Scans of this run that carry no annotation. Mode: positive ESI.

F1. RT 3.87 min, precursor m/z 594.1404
strong (>30%): 275.9926 378.0247
medium (5-30%): 91.0548 124.0757 160.0732 215.9714 233.9811 251.9947 271.9976 275.9653 277.0007 287.9929 289.0022 290.0084 299.9930 302.0075 311.9922 318.0013 324.0292 340.7547 360.0149 366.0406

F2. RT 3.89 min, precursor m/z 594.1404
strong (>30%): 275.9925 378.0247
medium (5-30%): 91.0548 169.9661 187.9762 215.9710 271.9981 277.0007 287.9931 289.0005 290.0084 299.9920 302.0091 308.0350 311.9941 318.0043 324.0280 330.0031 333.9007 360.0126 366.0408 486.0853

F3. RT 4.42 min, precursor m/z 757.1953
strong (>30%): 445.1117 757.1924
medium (5-30%): 82.9746 117.9951 119.0278 133.0646 234.2119 271.0221 333.8432 333.8782 333.9322 534.9052 746.3891
weak (<5%): 53.0094

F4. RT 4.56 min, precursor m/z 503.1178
strong (>30%): 137.0595 175.0756 287.0575 299.0617 311.1285 323.1286 333.8074 335.0724
medium (5-30%): 67.0404 100.9950 199.0764 291.1027 333.7687 340.1095 361.0219

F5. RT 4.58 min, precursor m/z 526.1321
strong (>30%): 526.1328
medium (5-30%): 309.0370 358.0899 485.0698
weak (<5%): 167.0713 199.0965 214.0476 372.7052 470.2355

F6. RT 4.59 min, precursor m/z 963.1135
strong (>30%): 361.0238 611.0500
medium (5-30%): 233.9627 287.0543 379.0338 403.0354 465.0355 580.2112 629.0599 653.0604 747.6289

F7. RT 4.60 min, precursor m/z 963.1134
strong (>30%): 361.0233 611.0494
medium (5-30%): 107.0667 109.0293 127.9920 208.2191 287.0543 343.0143 379.0337 385.0292 403.0338 629.0603 653.0535 747.4996 747.6262 865.5705

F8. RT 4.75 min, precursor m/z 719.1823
strong (>30%): 479.0981
medium (5-30%): 121.0287 301.0344 317.0658 327.0494 343.0449 511.1253
weak (<5%): 150.0944 304.3260 359.0739 419.0782 597.2621

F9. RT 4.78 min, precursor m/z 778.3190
strong (>30%): 632.2817
medium (5-30%): 125.1493 147.0442 163.0396 171.8948 220.0975 245.8197 279.2681 291.1706 333.8417 333.8757 333.9097 452.2188 453.2225 470.2378 614.2736 616.2811
weak (<5%): 79.8798

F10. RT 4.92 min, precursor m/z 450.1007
strong (>30%): 271.0603 272.0637 273.0659 274.0685
medium (5-30%): 450.1007

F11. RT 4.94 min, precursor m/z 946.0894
strong (>30%): 594.0254
medium (5-30%): 271.0600 323.0520 324.0560 499.0853 500.0892 770.0593
weak (<5%): 82.9422 746.4858 946.0851

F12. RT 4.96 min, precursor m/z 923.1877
strong (>30%): 271.0601 301.0710 477.1035
medium (5-30%): 447.0930

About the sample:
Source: Monarda punctata
Acquired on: Orbitrap Fusion
Material: flower
Setting: botanical garden, adult live plants
Project: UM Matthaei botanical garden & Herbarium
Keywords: Plant peptides
